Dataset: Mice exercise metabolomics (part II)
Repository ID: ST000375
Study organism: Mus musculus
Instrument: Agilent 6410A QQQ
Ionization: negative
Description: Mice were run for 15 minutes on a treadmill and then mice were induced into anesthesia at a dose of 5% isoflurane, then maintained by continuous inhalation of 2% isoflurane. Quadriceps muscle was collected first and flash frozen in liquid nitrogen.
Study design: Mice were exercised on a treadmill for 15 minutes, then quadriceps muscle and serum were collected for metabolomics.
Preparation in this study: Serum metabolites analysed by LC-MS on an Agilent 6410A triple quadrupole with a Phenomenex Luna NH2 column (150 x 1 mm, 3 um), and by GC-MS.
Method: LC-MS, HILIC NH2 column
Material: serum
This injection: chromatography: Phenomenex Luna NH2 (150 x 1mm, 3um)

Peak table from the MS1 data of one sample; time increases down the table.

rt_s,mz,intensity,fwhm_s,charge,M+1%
878,199.171,7.2e2,21,-,-
879,172.836,1.4e3,42,-,-
880,211.935,9.7e2,58,-,-
881,134.893,1.9e3,11,-,-
881,221.847,1.2e3,10,-,-
881,193.057,1.1e3,70,-,-
881,333.802,1.0e3,12,-,-
881,335.799,9.0e2,99,-,-
881,163.841,8.9e2,8,-,-
881,201.810,7.6e2,11,-,-
882,289.913,1.1e3,17,-,-
882,488.288,9.4e2,46,-,-
882,248.050,9.0e2,25,-,-
882,332.919,7.6e2,49,-,-
882,463.273,7.5e2,26,-,-
884,250.985,9.4e2,5,-,-
884,293.895,8.4e2,10,-,-
884,169.836,8.0e2,42,-,-
885,157.127,1.9e3,14,-,-
885,209.938,1.7e3,18,-,-
885,143.111,1.2e3,43,-,-
886,261.058,1.6e3,9,-,-
886,505.273,7.7e2,14,-,-
887,433.297,1.9e3,95,-,-
887,195.034,1.1e3,40,-,-
887,208.072,9.3e2,9,-,-
887,248.044,7.1e2,20,-,-
888,272.886,1.5e3,70,-,-
888,447.275,7.0e2,24,-,-
889,176.049,1.7e3,52,-,-
889,461.276,1.2e3,32,-,-
889,289.908,1.0e3,7,-,-
889,168.838,9.7e2,35,-,-
889,519.274,7.3e2,30,-,-
890,326.030,7.4e2,49,-,-
891,268.904,1.6e3,94,-,-
891,163.841,1.0e3,28,-,-
891,212.933,8.3e2,69,-,-
891,198.957,7.6e2,5,-,-
893,174.835,7.0e2,18,-,-
894,261.059,1.6e3,20,-,-
895,489.282,1.7e3,128,-,-
895,449.291,9.9e2,80,-,-
895,270.939,8.3e2,7,-,-
895,121.033,7.6e2,24,-,-
895,984.000,7.0e2,27,-,-
896,219.848,1.9e3,145,-,-
897,637.353,7.3e2,34,-,-
898,311.908,8.1e2,50,-,-
900,330.928,8.2e2,9,-,-
901,461.278,1.1e3,5,-,-
902,194.910,1.9e3,16,-,-
902,299.824,1.9e3,9,-,-
902,330.921,1.2e3,21,-,-
902,326.029,7.2e2,20,-,-
904,333.803,8.9e2,19,-,-
904,259.922,7.5e2,39,-,-
904,529.296,7.2e2,5,-,-
905,211.934,9.4e2,9,-,-
905,274.880,8.1e2,38,-,-
906,488.289,9.3e2,23,-,-
906,195.907,7.3e2,11,-,-
907,312.912,1.8e3,9,-,-
907,433.298,1.6e3,22,-,-
907,289.911,1.2e3,30,-,-
907,169.838,8.4e2,7,-,-
908,285.102,1.3e3,35,-,-
908,256.238,1.1e3,25,-,-
908,274.053,9.8e2,34,-,-
908,477.263,7.5e2,5,-,-
909,214.916,1.7e3,38,-,-
909,164.838,1.4e3,43,-,-
909,581.370,7.4e2,12,-,-
909,129.093,7.0e2,16,-,-
910,503.279,1.7e3,61,-,-
910,143.110,1.2e3,16,-,-
910,335.801,8.5e2,7,-,-
910,337.904,7.2e2,26,-,-
911,366.888,1.7e3,38,-,-
911,196.904,1.4e3,35,-,-
911,141.017,8.5e2,8,-,-
912,501.264,1.1e3,20,-,-
912,132.998,9.5e2,29,-,-
912,174.062,8.8e2,39,-,-
912,314.908,8.7e2,26,-,-
913,157.125,1.9e3,29,-,-
913,270.931,1.1e3,6,-,-
913,198.956,1.0e3,23,-,-
913,155.950,7.3e2,20,-,-
914,312.909,2.0e3,19,-,-
914,444.243,8.1e2,61,-,-
915,176.048,1.7e3,16,-,-
915,515.284,7.8e2,40,-,-
916,261.056,1.2e3,8,-,-
916,339.033,1.0e3,8,-,-
916,259.818,9.6e2,16,-,-
916,333.800,7.8e2,14,-,-
916,434.299,7.0e2,12,-,-
917,330.923,1.2e3,16,-,-
917,332.917,7.0e2,26,-,-
917,141.021,7.0e2,5,-,-
918,270.941,1.2e3,9,-,-
918,396.867,8.7e2,46,-,-
918,199.171,7.0e2,28,-,-
919,173.960,1.6e3,56,-,-
920,257.926,1.1e3,29,-,-
920,211.936,8.0e2,10,-,-
920,195.037,7.6e2,7,-,-
921,327.021,8.8e2,22,-,-
921,290.911,8.7e2,8,-,-
921,365.891,8.3e2,44,-,-
921,477.268,7.1e2,16,-,-
922,339.039,1.3e3,9,-,-
926,59.020,7.0e2,6,-,-
932,159.847,1.7e3,7,-,-
932,221.843,1.4e3,7,-,-
932,132.870,9.6e2,7,-,-
932,705.995,7.0e2,8,-,-
933,161.844,1.8e3,7,-,-
933,261.059,1.1e3,7,-,-
933,285.102,9.8e2,7,-,-
933,581.369,7.3e2,5,-,-
934,136.939,1.8e3,7,-,-
934,503.275,1.3e3,7,-,-
934,134.867,1.1e3,6,-,-
934,208.075,9.9e2,8,-,-
934,212.933,9.4e2,35,-,-
935,513.296,9.0e2,39,-,-
936,115.078,1.1e3,7,-,-
936,172.835,1.0e3,7,-,-
936,290.912,9.6e2,8,-,-
936,227.205,9.5e2,8,-,-
936,333.800,8.0e2,7,-,-
937,299.826,1.9e3,7,-,-
937,250.984,9.2e2,29,-,-
937,311.913,9.1e2,11,-,-
937,198.959,8.9e2,5,-,-
937,327.024,7.4e2,6,-,-
938,274.882,1.0e3,28,-,-
938,447.272,7.6e2,14,-,-
939,431.233,1.8e3,10,-,-
939,335.907,8.6e2,26,-,-
940,164.842,1.1e3,6,-,-
940,193.062,9.4e2,4,-,-
940,505.274,7.9e2,20,-,-
941,366.891,1.5e3,26,-,-
941,488.285,8.3e2,13,-,-
941,403.199,7.2e2,13,-,-
942,249.037,2.0e3,21,-,-
942,268.906,1.1e3,23,-,-
943,343.214,1.7e3,8,-,-
943,417.212,1.1e3,7,-,-
944,339.039,9.2e2,8,-,-
945,174.959,1.5e3,11,-,-
945,329.196,1.0e3,9,-,-
945,115.079,1.0e3,17,-,-
945,257.926,1.0e3,24,-,-
945,311.907,8.6e2,6,-,-
945,350.861,7.8e2,22,-,-
946,214.917,1.4e3,15,-,-
946,164.840,1.1e3,27,-,-
946,171.140,1.0e3,12,-,-
946,375.173,9.0e2,12,-,-
946,515.286,8.3e2,95,-,-
946,248.045,7.0e2,7,-,-
947,438.967,1.1e3,11,-,-
947,290.909,9.2e2,15,-,-
947,880.021,9.1e2,23,-,-
947,155.947,7.6e2,9,-,-
948,315.183,1.9e3,8,-,-
948,193.058,9.0e2,6,-,-
948,705.994,7.7e2,20,-,-
948,176.897,7.5e2,26,-,-
948,338.898,7.3e2,14,-,-
949,325.025,1.6e3,26,-,-
949,347.138,1.0e3,10,-,-
949,417.075,9.2e2,30,-,-
949,132.870,8.4e2,14,-,-
949,121.033,7.5e2,19,-,-
949,337.902,7.3e2,22,-,-
949,519.271,7.3e2,28,-,-
950,489.277,1.5e3,13,-,-
950,330.922,1.5e3,15,-,-
950,170.837,1.0e3,21,-,-
950,172.837,7.9e2,26,-,-
951,211.935,1.1e3,24,-,-
951,59.017,9.3e2,18,-,-
951,477.261,9.1e2,9,-,-
951,333.802,8.7e2,14,-,-
951,116.932,7.6e2,20,-,-
951,274.054,7.0e2,11,-,-
952,173.960,1.6e3,15,-,-
952,433.296,1.5e3,40,1,44
952,221.845,1.3e3,14,-,-
952,208.071,1.2e3,12,-,-
952,259.819,1.1e3,15,-,-
952,129.093,7.7e2,16,-,-
952,365.185,7.4e2,10,-,-
952,313.912,7.0e2,22,-,-
953,351.184,1.2e3,19,-,-
